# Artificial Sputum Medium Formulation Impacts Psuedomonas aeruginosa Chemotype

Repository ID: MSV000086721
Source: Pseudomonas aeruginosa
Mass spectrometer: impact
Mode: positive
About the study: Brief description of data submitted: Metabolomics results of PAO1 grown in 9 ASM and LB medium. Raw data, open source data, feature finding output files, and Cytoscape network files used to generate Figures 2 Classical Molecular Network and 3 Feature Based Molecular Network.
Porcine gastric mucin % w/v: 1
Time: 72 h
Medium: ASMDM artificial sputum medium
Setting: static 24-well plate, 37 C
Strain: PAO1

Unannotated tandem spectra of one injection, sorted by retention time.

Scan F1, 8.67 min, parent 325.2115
(325.2104, 999) (307.1417, 124) (265.0051, 164) (223.9755, 124) (202.0312, 116) (195.0657, 116) (187.2268, 175) (186.2190, 183) (184.8867, 132) (183.1129, 110) (163.1077, 113) (163.0695, 108) (162.0518, 167) (161.0154, 124) (159.0676, 108) (153.0673, 129) (129.0702, 102) (125.0966, 121) (84.0824, 151)

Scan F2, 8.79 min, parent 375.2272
(375.2289, 999) (373.2199, 103) (367.7431, 55) (360.1861, 52) (287.2027, 73) (273.1240, 76) (271.0907, 56) (211.0834, 52) (206.1337, 54) (203.0642, 58) (167.1112, 52) (166.1335, 69) (161.0372, 52) (159.0694, 52) (144.0608, 63) (143.0854, 58) (143.0686, 55) (133.0295, 84) (108.0879, 61)

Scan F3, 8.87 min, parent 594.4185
(594.4191, 999) (592.3342, 14) (580.3957, 17) (579.3900, 36) (463.3078, 13) (426.0019, 13) (413.2177, 12) (383.1810, 13) (381.2689, 12) (351.2223, 12) (313.1850, 17) (312.1804, 36) (310.3091, 74) (310.0981, 16) (294.2217, 16) (284.1637, 13) (283.2673, 20) (281.0938, 13) (268.1684, 14) (267.1957, 14) (264.2726, 17) (255.1650, 18) (249.1442, 13) (237.1485, 14) (236.0493, 17) (233.1196, 13) (225.1602, 17) (212.0911, 14) (211.0866, 58) (210.0781, 42) (195.1010, 12) (174.1124, 15) (165.0962, 12) (116.0754, 20) (108.0785, 12) (81.0682, 15)

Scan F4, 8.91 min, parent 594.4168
(594.4182, 999) (592.4086, 36) (580.4012, 47) (579.3953, 45) (472.1191, 15) (460.3810, 16) (445.1992, 17) (409.2722, 17) (381.2601, 24) (381.2293, 21) (365.2714, 25) (363.1762, 20) (351.1541, 15) (338.1110, 15) (337.2252, 15) (335.2570, 18) (319.2412, 23) (316.7340, 26) (312.3291, 16) (312.1793, 21) (311.3138, 20) (311.1858, 15) (310.3100, 23) (300.1900, 15) (288.1944, 18) (285.1411, 15) (272.2114, 18) (240.1359, 15) (211.0872, 26) (210.0776, 30) (197.0717, 16) (179.1800, 18) (159.0772, 19) (120.0856, 26) (81.0715, 25) (80.0507, 39)

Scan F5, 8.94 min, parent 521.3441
(521.3446, 999) (519.3888, 34) (519.3286, 16) (519.2623, 162) (501.3791, 52) (483.3766, 10) (453.3538, 23) (438.3033, 10) (380.2505, 108) (379.2448, 376) (377.2302, 10) (361.2337, 71) (354.2357, 11) (353.2306, 50) (351.2150, 42) (336.2264, 22) (335.2197, 16) (333.2056, 21) (325.1978, 25) (308.1934, 42) (307.1875, 158) (260.1638, 20) (250.1111, 11) (237.1463, 63) (237.1047, 12) (213.1677, 9) (211.1305, 16) (210.0805, 17) (209.1187, 11) (197.0681, 9) (193.1177, 11) (191.1058, 10) (183.1017, 17) (183.0637, 17) (165.0905, 15) (156.0807, 11)

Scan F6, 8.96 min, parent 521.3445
(521.3450, 999) (519.3881, 12) (519.3271, 10) (519.2618, 92) (502.3801, 17) (501.3786, 53) (471.3682, 6) (408.8357, 7) (407.1315, 6) (390.2626, 6) (381.2538, 21) (380.2499, 96) (379.2456, 381) (362.2428, 10) (361.2363, 44) (354.2207, 6) (353.2320, 25) (351.2123, 24) (335.2216, 8) (325.1980, 20) (308.1935, 23) (307.1877, 169) (260.1608, 26) (248.2475, 8) (238.1518, 9) (237.1459, 53) (226.0670, 7) (210.0779, 30) (207.0565, 10) (195.1009, 9) (195.0482, 8) (190.1606, 5) (183.0999, 33) (165.0875, 38) (143.0740, 7) (125.1353, 5)

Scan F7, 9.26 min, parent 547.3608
(547.3607, 999) (545.4294, 14) (545.3396, 10) (510.3865, 10) (433.2514, 16) (407.2734, 19) (406.2639, 111) (405.2603, 346) (387.2538, 24) (379.2492, 14) (378.2306, 13) (377.2317, 39) (377.1854, 11) (325.2000, 26) (308.1907, 27) (307.1889, 179) (307.1454, 12) (298.3510, 12) (286.1881, 10) (267.1189, 12) (263.1599, 63) (260.1611, 12) (245.1414, 13) (234.1165, 43) (233.1124, 71) (228.1310, 10) (211.0915, 46) (210.0827, 12) (209.0781, 16) (186.9944, 12) (183.1009, 15) (165.0906, 14) (165.0792, 11) (125.0950, 14) (91.0525, 9) (90.9757, 12)

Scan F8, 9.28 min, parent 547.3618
(547.3608, 999) (407.3226, 20) (406.2669, 89) (405.2632, 323) (387.2503, 48) (377.1857, 31) (376.2093, 17) (375.2108, 25) (375.1765, 29) (361.2752, 19) (340.3026, 25) (339.2920, 34) (334.2074, 19) (325.1969, 21) (307.1892, 160) (287.1863, 27) (267.1202, 20) (264.1646, 22) (263.1604, 50) (261.1445, 24) (260.1667, 22) (234.1197, 36) (233.1138, 389) (228.1328, 17) (212.0939, 31) (211.0894, 76) (209.0834, 20) (205.0797, 91) (183.0992, 63) (165.0901, 22) (135.1174, 35) (125.0973, 30) (121.1053, 17) (105.0003, 19) (93.0690, 19) (60.0804, 18)

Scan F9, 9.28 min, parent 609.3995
(609.3981, 999) (607.4191, 45) (572.3676, 46) (571.3625, 99) (543.9100, 50) (528.9045, 53) (526.9034, 60) (525.8958, 76) (495.3284, 38) (478.3251, 34) (477.3232, 239) (468.2995, 134) (467.3601, 34) (467.3012, 240) (450.2912, 28) (449.2946, 42) (440.2711, 31) (439.2686, 141) (385.3478, 28) (367.3370, 25) (353.2465, 61) (335.2155, 103) (327.2321, 57) (326.1990, 46) (325.1994, 87) (308.1932, 30) (307.1898, 106) (297.1702, 200) (279.1586, 53) (226.0749, 38) (225.0634, 145) (212.0896, 39) (211.0846, 80) (207.0557, 62) (165.0879, 35) (97.1019, 33)

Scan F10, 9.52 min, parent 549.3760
(549.3754, 999) (547.4506, 10) (547.3800, 22) (534.5188, 11) (438.2213, 10) (409.2883, 15) (408.2848, 48) (407.2783, 185) (390.2734, 12) (389.2698, 9) (381.2621, 17) (380.2875, 9) (380.2491, 64) (379.2456, 220) (378.3015, 12) (377.1859, 14) (363.2472, 9) (361.2324, 38) (353.2299, 21) (336.2207, 19) (335.2204, 120) (307.1842, 11) (298.3470, 15) (288.1898, 10) (286.1779, 12) (264.2698, 35) (260.1654, 15) (240.1498, 10) (237.1449, 56) (236.0987, 9) (211.1306, 22) (211.0820, 12) (183.0965, 13) (165.0905, 17) (135.1156, 16) (95.0847, 11)

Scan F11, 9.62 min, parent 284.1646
(284.1648, 450) (240.0987, 84) (212.0726, 99) (211.1524, 62) (210.0952, 73) (199.0630, 245) (189.0767, 60) (188.0742, 146) (186.0548, 724) (175.0628, 999) (174.0531, 459) (159.0697, 62) (154.0639, 126) (147.0677, 158) (147.0408, 74) (146.0617, 185) (121.1004, 118) (120.0456, 71) (118.0635, 76)

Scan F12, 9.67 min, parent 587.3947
(587.3925, 999) (585.4688, 15) (585.4216, 49) (585.3743, 31) (547.8977, 20) (544.9131, 20) (530.8863, 13) (529.8888, 25) (527.8934, 14) (526.8908, 37) (525.9005, 18) (361.9310, 14) (356.3388, 13) (351.2843, 13) (351.1953, 15) (340.2930, 26) (339.2910, 16) (313.2696, 16) (310.2979, 20) (307.1478, 17) (306.2794, 55) (306.2083, 17) (305.1343, 54) (300.9112, 15) (267.0825, 14) (266.2905, 13) (260.1647, 20) (251.1260, 18) (250.1107, 16) (249.1095, 147) (241.1413, 13) (210.0779, 16) (195.1016, 19) (162.9087, 13) (121.1023, 31) (62.0598, 17)

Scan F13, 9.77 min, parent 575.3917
(575.3906, 999) (573.4429, 6) (520.2665, 8) (519.2615, 26) (434.2971, 63) (433.2918, 278) (416.2892, 7) (415.2804, 13) (407.2791, 12) (406.2629, 81) (405.2614, 230) (388.2566, 12) (387.2526, 54) (380.0496, 8) (361.2370, 13) (353.2318, 27) (347.1736, 6) (336.2227, 35) (336.1973, 8) (335.2195, 183) (321.2412, 6) (272.1615, 7) (264.1651, 16) (263.1600, 70) (261.1707, 8) (261.1467, 6) (258.1075, 7) (253.1081, 9) (247.2388, 8) (245.1538, 9) (211.1290, 15) (183.0996, 20) (165.0888, 9) (163.1456, 6) (123.0430, 6) (81.0696, 9)

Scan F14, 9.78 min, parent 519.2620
(519.2602, 999) (517.3796, 30) (517.3458, 15) (517.2665, 16) (501.3750, 18) (501.3147, 17) (487.3041, 17) (486.2856, 14) (469.2823, 25) (441.2866, 15) (421.2657, 11) (409.1952, 13) (390.2233, 12) (336.2892, 25) (308.1072, 18) (261.1653, 19) (260.1640, 31) (258.1498, 20) (257.0945, 10) (253.1063, 12) (251.1416, 18) (251.0492, 11) (243.1580, 27) (242.1560, 175) (240.1607, 16) (225.0651, 29) (209.1183, 21) (184.8895, 10) (183.0638, 12) (172.0784, 10) (155.0737, 10) (153.1254, 12) (146.0954, 11) (125.0612, 10) (114.0539, 12) (109.0986, 13)

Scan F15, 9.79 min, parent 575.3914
(575.3911, 999) (573.4459, 9) (573.3757, 10) (531.3176, 7) (519.2574, 10) (434.2973, 107) (433.2920, 333) (433.2518, 10) (423.2301, 9) (415.2790, 22) (406.2603, 16) (405.2624, 95) (389.2667, 15) (388.2596, 15) (387.2505, 62) (379.2410, 7) (377.1930, 10) (361.2297, 10) (353.2307, 14) (336.2209, 35) (335.2195, 97) (333.2027, 11) (315.2296, 7) (289.2015, 9) (264.1664, 14) (263.1633, 64) (260.1697, 8) (236.0927, 8) (233.1125, 15) (233.0749, 7) (219.2043, 7) (211.1301, 22) (193.1187, 8) (183.1015, 18) (165.0913, 10) (93.0708, 12)

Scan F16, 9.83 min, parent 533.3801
(533.3796, 999) (531.3785, 16) (496.3085, 10) (495.3020, 78) (493.2229, 11) (477.2738, 10) (475.3445, 13) (475.2961, 23) (473.3196, 18) (473.2751, 11) (420.2380, 20) (419.2349, 46) (419.1987, 11) (397.2428, 14) (377.1850, 38) (364.1766, 22) (363.1731, 111) (361.1914, 12) (341.3025, 13) (339.2916, 23) (323.1969, 10) (308.2985, 16) (308.1142, 12) (307.1130, 37) (299.3039, 10) (291.1188, 11) (256.1260, 11) (251.1253, 29) (209.1137, 11) (201.1100, 10) (195.0992, 32) (188.0690, 10) (181.1242, 11) (154.1288, 10) (136.1179, 10) (125.0963, 13)

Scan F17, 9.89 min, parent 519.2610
(519.2600, 999) (517.3660, 32) (505.0549, 11) (502.3110, 20) (483.3914, 14) (470.3039, 12) (469.2860, 17) (379.2766, 15) (366.1745, 12) (363.1624, 19) (361.1846, 13) (322.2042, 18) (308.1159, 25) (307.1136, 16) (306.1353, 11) (276.1477, 15) (268.1730, 13) (261.1595, 14) (260.1665, 60) (251.2389, 13) (241.1429, 66) (240.1381, 289) (233.1121, 13) (213.1011, 13) (210.0961, 15) (209.1119, 11) (203.0754, 11) (196.0783, 15) (191.1322, 11) (184.8894, 11) (179.0684, 14) (137.0966, 21) (135.1115, 14) (101.0962, 11) (95.0877, 11) (83.0865, 13)

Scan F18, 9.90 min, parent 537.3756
(537.3763, 999) (535.4072, 12) (535.2411, 12) (499.2835, 15) (498.2841, 96) (497.2794, 369) (441.2184, 37) (420.2418, 14) (419.2354, 30) (382.2668, 46) (381.2629, 116) (378.2678, 48) (377.2662, 101) (364.1763, 39) (363.1721, 83) (354.2342, 17) (353.2324, 127) (350.2386, 101) (349.2346, 246) (321.2059, 41) (308.1097, 20) (307.1056, 22) (299.3113, 27) (284.1638, 12) (283.2807, 29) (282.2802, 51) (281.2961, 37) (264.2711, 40) (260.1641, 55) (259.1534, 16) (258.1499, 91) (256.1323, 24) (251.0475, 20) (239.1659, 13) (211.1283, 33) (188.0706, 15)

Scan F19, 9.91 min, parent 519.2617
(519.2596, 999) (517.4420, 20) (517.3829, 28) (517.3243, 15) (502.3201, 20) (501.3122, 15) (500.3016, 18) (479.3439, 10) (470.2805, 14) (469.2835, 16) (378.2999, 11) (363.1695, 16) (277.1483, 12) (271.1294, 12) (268.1700, 36) (260.1660, 63) (255.1645, 11) (242.1573, 52) (241.2098, 13) (241.1402, 33) (240.1380, 522) (225.0689, 19) (212.0981, 11) (211.1064, 11) (207.0542, 20) (197.0795, 22) (184.0760, 37) (183.0655, 40) (181.0859, 12) (180.0819, 13) (177.1082, 13) (176.0142, 10) (137.0969, 10) (136.0612, 12) (128.1061, 13) (123.0814, 11)

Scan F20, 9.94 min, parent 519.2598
(519.2601, 999) (517.4241, 14) (517.3792, 19) (517.2776, 13) (517.1609, 17) (502.3233, 24) (501.3144, 13) (500.3127, 23) (481.2823, 14) (478.3000, 12) (476.2953, 15) (475.3004, 13) (403.2461, 22) (363.1749, 34) (319.1918, 22) (307.1104, 24) (303.2115, 12) (294.1946, 13) (266.1572, 14) (261.1671, 25) (260.1663, 47) (259.9348, 14) (259.0930, 13) (251.0492, 19) (242.1507, 13) (241.1422, 95) (240.1380, 879) (225.0689, 15) (207.0543, 17) (198.0863, 12) (197.0827, 31) (185.9830, 14) (184.0769, 33) (183.0671, 74) (155.0447, 14) (84.0884, 12)

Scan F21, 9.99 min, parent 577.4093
(577.4071, 999) (575.5063, 35) (575.4708, 20) (575.4330, 36) (519.2593, 43) (436.3109, 21) (435.3087, 41) (423.2746, 17) (408.2838, 33) (407.2772, 299) (390.2674, 20) (389.2661, 79) (382.2659, 17) (381.2560, 25) (379.2487, 32) (364.2559, 37) (363.2496, 75) (353.2295, 22) (336.2166, 15) (335.2216, 54) (307.1865, 19) (278.0583, 15) (277.2163, 18) (267.2612, 17) (261.1671, 18) (260.1634, 19) (240.1631, 18) (239.1579, 15) (237.1444, 42) (211.1324, 41) (195.1018, 19) (153.0942, 15) (135.1232, 17) (121.1035, 19) (97.0645, 18) (83.0864, 21)

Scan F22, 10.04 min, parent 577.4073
(577.4075, 999) (575.5037, 49) (575.3721, 17) (525.9032, 16) (519.2618, 49) (436.3044, 15) (435.3091, 85) (409.2930, 21) (408.2847, 46) (407.2761, 240) (379.2458, 54) (364.2535, 55) (363.2513, 161) (361.2369, 14) (335.2242, 18) (319.1822, 12) (316.1517, 15) (314.2054, 14) (306.1795, 12) (289.1452, 18) (284.1634, 13) (261.1724, 15) (260.1708, 19) (239.2393, 16) (238.1476, 19) (237.1479, 60) (211.0867, 16) (193.1174, 26) (165.0870, 15) (153.1283, 16) (147.1190, 19) (133.1024, 13) (126.0104, 14) (123.1165, 17) (109.1073, 20) (82.0777, 16)

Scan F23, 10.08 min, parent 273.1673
(273.1664, 999) (256.1336, 53) (217.1126, 66) (212.0824, 42) (201.0858, 43) (196.0961, 47) (188.0686, 115) (175.0641, 120) (172.0813, 94) (160.0739, 77) (159.0691, 67) (146.0687, 65) (145.9640, 48) (129.0593, 46) (127.9511, 46)

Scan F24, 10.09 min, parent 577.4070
(577.4073, 999) (575.5067, 44) (575.4140, 21) (525.8880, 12) (519.2628, 17) (437.3177, 14) (436.3110, 42) (435.3098, 175) (408.2822, 44) (408.2253, 8) (407.2777, 314) (389.2684, 40) (381.2627, 8) (379.2457, 19) (364.2585, 9) (363.2506, 68) (354.2304, 10) (353.2302, 13) (336.2229, 35) (335.2199, 95) (296.1991, 7) (271.1917, 8) (266.1817, 8) (265.1766, 55) (237.1468, 53) (221.2257, 7) (219.1375, 12) (211.1316, 26) (211.0804, 9) (210.0781, 9) (193.1184, 15) (165.0882, 17) (161.1306, 11) (157.0859, 15) (133.1058, 10) (123.1164, 10)

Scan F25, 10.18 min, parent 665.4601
(665.4608, 999) (663.4608, 18) (608.3923, 16) (551.3344, 18) (524.3672, 46) (523.3604, 161) (506.3580, 37) (505.3507, 70) (496.3324, 21) (495.3307, 102) (495.2610, 19) (479.3186, 13) (478.3250, 32) (477.3178, 110) (467.3020, 11) (450.2905, 13) (449.2963, 16) (382.2683, 28) (381.2603, 107) (363.2567, 16) (356.2590, 9) (354.2357, 41) (353.2307, 180) (336.2276, 17) (335.2199, 109) (326.1943, 22) (325.2039, 18) (307.1885, 71) (264.2720, 12) (260.1667, 9) (225.1628, 12) (211.1280, 12) (192.1218, 9) (183.0983, 25) (153.1003, 9) (100.1119, 14)

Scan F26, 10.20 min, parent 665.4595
(665.4609, 999) (663.4677, 53) (663.3286, 27) (608.4034, 21) (607.3932, 21) (551.3257, 63) (527.4205, 20) (524.3620, 80) (523.3637, 205) (519.2616, 27) (506.3585, 22) (505.3532, 118) (502.4010, 19) (495.3265, 53) (495.2664, 71) (478.3215, 25) (477.3217, 67) (412.8728, 20) (384.3866, 24) (383.1349, 19) (381.2614, 104) (364.2532, 27) (363.2529, 105) (353.2303, 145) (336.2252, 31) (335.2156, 58) (333.2162, 19) (325.1986, 81) (307.1874, 34) (286.1908, 25) (264.2638, 40) (221.1513, 24) (158.1168, 36) (131.0740, 24) (109.0999, 24) (103.0990, 20)

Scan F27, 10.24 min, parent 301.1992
(301.1994, 999) (241.2318, 70) (230.1512, 53) (226.1252, 58) (214.0902, 63) (201.0790, 65) (191.1822, 57) (174.0552, 124) (168.0115, 56) (167.0683, 63) (146.0581, 103) (139.0409, 64) (109.1020, 56)

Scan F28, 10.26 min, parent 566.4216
(566.4260, 144) (564.6030, 16) (564.4374, 13) (529.8943, 16) (378.1223, 16) (327.3397, 13) (316.2372, 14) (312.2001, 13) (311.3130, 38) (310.3088, 39) (309.3305, 22) (305.1952, 26) (304.1905, 185) (299.3040, 27) (291.1227, 25) (290.1201, 47) (289.8122, 11) (289.2050, 18) (288.1950, 108) (287.1837, 253) (286.1795, 999) (284.1624, 21) (282.2799, 40) (282.1514, 17) (281.2909, 16) (276.1604, 11) (274.1189, 15) (260.1656, 74) (258.1512, 17) (236.0965, 18) (231.0699, 14) (202.0309, 16) (176.0721, 16) (174.0520, 11) (133.1038, 14) (85.1019, 13)

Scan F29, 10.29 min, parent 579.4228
(579.4243, 999) (577.4012, 32) (485.2835, 11) (410.2963, 100) (409.2921, 260) (391.2830, 83) (384.1273, 11) (382.2793, 22) (381.2617, 138) (371.1650, 13) (364.2562, 32) (363.2497, 117) (363.1662, 19) (353.2365, 21) (335.2181, 16) (320.2575, 11) (313.1972, 11) (302.1784, 26) (296.2043, 12) (286.1845, 11) (261.1694, 11) (239.1591, 16) (223.0978, 14) (211.1279, 31) (211.0895, 22) (193.1223, 19) (182.1913, 12) (163.1502, 12) (157.1293, 12) (132.1105, 13) (109.1014, 14) (98.0598, 11) (97.0612, 13) (96.0834, 11) (95.0944, 15) (95.0478, 15)

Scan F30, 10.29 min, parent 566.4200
(566.4222, 107) (564.6158, 40) (564.3680, 24) (563.6162, 24) (529.8943, 30) (386.2438, 24) (382.2626, 30) (381.2617, 66) (377.2655, 44) (327.3348, 30) (311.3153, 44) (310.3122, 129) (309.3189, 33) (305.2681, 38) (305.1955, 30) (304.1895, 304) (302.1749, 67) (297.2779, 24) (289.2003, 39) (288.1962, 235) (287.1824, 172) (286.1811, 999) (285.1677, 31) (284.1652, 86) (282.2794, 138) (260.1638, 379) (258.1498, 37) (197.0731, 31) (189.0765, 23) (188.0714, 24) (185.0865, 24) (174.1416, 25) (162.0564, 38) (160.0752, 54) (94.0725, 28) (83.0863, 30)

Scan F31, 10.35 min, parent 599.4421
(599.4414, 999) (597.4444, 54) (525.8983, 49) (523.9062, 25) (490.3132, 27) (362.2179, 66) (361.2147, 214) (344.2000, 41) (343.2014, 61) (319.2242, 22) (314.2778, 67) (313.2741, 106) (312.2533, 21) (297.2102, 27) (296.2043, 30) (288.1779, 33) (287.1779, 38) (286.1828, 86) (271.1240, 35) (270.1704, 79) (269.1657, 421) (268.1726, 37) (265.1282, 21) (260.1640, 95) (255.1170, 22) (244.1323, 31) (221.1854, 22) (189.1719, 24) (182.8910, 28) (172.0764, 23) (159.0674, 26) (153.1195, 25) (135.1149, 24) (125.0965, 21) (125.0562, 25) (124.0912, 28)

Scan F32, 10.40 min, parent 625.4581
(625.4587, 999) (623.5261, 16) (623.4128, 13) (623.0319, 253) (607.4526, 14) (561.9117, 15) (543.9047, 14) (541.0105, 44) (527.8951, 16) (526.8989, 43) (525.8961, 81) (487.3576, 14) (479.9782, 10) (478.9752, 13) (394.9773, 13) (366.1926, 11) (362.2177, 55) (361.2125, 164) (349.2074, 16) (348.1958, 39) (344.1971, 11) (343.2001, 36) (340.2905, 22) (339.2899, 78) (337.2798, 13) (288.1850, 10) (287.1751, 55) (271.1799, 12) (270.1705, 79) (269.1653, 433) (260.1667, 32) (153.1253, 12) (143.0804, 16) (123.1233, 12) (107.0838, 12) (97.1031, 16)

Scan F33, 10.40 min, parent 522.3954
(520.4316, 13) (520.2686, 11) (296.2000, 11) (294.1907, 18) (288.1942, 11) (284.1658, 19) (268.1702, 22) (261.1682, 69) (260.1643, 519) (259.1513, 68) (258.1487, 380) (243.1573, 24) (242.1522, 37) (241.1422, 154) (240.1376, 999) (239.2209, 10) (211.1011, 11) (209.0694, 12) (197.0838, 25) (184.0755, 45) (183.0673, 75) (163.0938, 12) (159.0679, 20) (112.0769, 12)

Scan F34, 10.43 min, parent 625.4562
(625.4562, 999) (623.3846, 82) (623.0333, 794) (610.1721, 44) (569.3643, 45) (561.9173, 62) (558.0217, 67) (544.9122, 61) (543.9070, 129) (526.8947, 93) (525.8970, 321) (523.8968, 58) (414.9751, 60) (372.9837, 50) (362.2166, 94) (361.2118, 224) (356.9243, 48) (343.2065, 55) (342.2427, 48) (341.2975, 55) (340.2956, 78) (339.2876, 185) (331.1712, 67) (315.2071, 76) (314.2175, 46) (289.2014, 46) (288.1904, 82) (287.1747, 140) (270.1694, 119) (269.1683, 595) (260.1637, 97) (243.0962, 53) (232.1350, 44) (171.1051, 43) (161.1300, 57) (81.0696, 59)

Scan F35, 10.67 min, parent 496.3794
(496.3854, 25) (494.5668, 25) (494.3500, 13) (437.2327, 14) (334.1283, 11) (314.1671, 19) (288.1938, 24) (287.1818, 28) (286.1795, 36) (267.1958, 11) (262.1722, 18) (261.1678, 236) (260.2089, 11) (260.1648, 999) (236.1002, 11) (233.1394, 63) (232.1639, 13) (232.1337, 549) (183.1026, 11) (162.0578, 23) (160.0693, 12) (159.0693, 38) (130.0699, 15) (87.0457, 16)

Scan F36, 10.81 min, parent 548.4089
(548.4078, 17) (288.1861, 28) (287.1832, 177) (286.1797, 999) (268.1702, 12) (267.1586, 10) (261.1690, 11) (260.1647, 24) (202.0864, 15) (175.0614, 11) (174.0547, 11) (172.0764, 12) (162.0548, 39) (146.0601, 11)

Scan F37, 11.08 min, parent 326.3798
(326.3779, 999) (268.2621, 15) (254.1145, 13) (245.9566, 14) (230.1196, 13) (187.2242, 52) (186.2211, 282) (186.1418, 13) (185.0824, 15) (184.2036, 20) (152.0634, 17) (135.1152, 13) (129.0734, 12) (85.1047, 26)

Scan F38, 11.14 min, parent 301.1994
(301.1991, 999) (202.0846, 64) (198.0963, 56) (186.0582, 57) (170.0880, 55) (91.0555, 63)

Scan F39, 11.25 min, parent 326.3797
(326.3787, 999) (299.1058, 13) (229.1013, 20) (228.0921, 12) (187.2209, 16) (186.2214, 102) (185.2111, 15) (184.2091, 38) (175.0528, 13) (139.0452, 14) (129.0692, 22) (81.0711, 13)

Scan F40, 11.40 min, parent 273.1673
(273.1674, 999) (233.0669, 66) (232.0598, 215) (231.1244, 54) (194.0798, 60) (194.0188, 60) (188.0695, 53) (172.0813, 175) (159.0679, 118) (144.9921, 57)
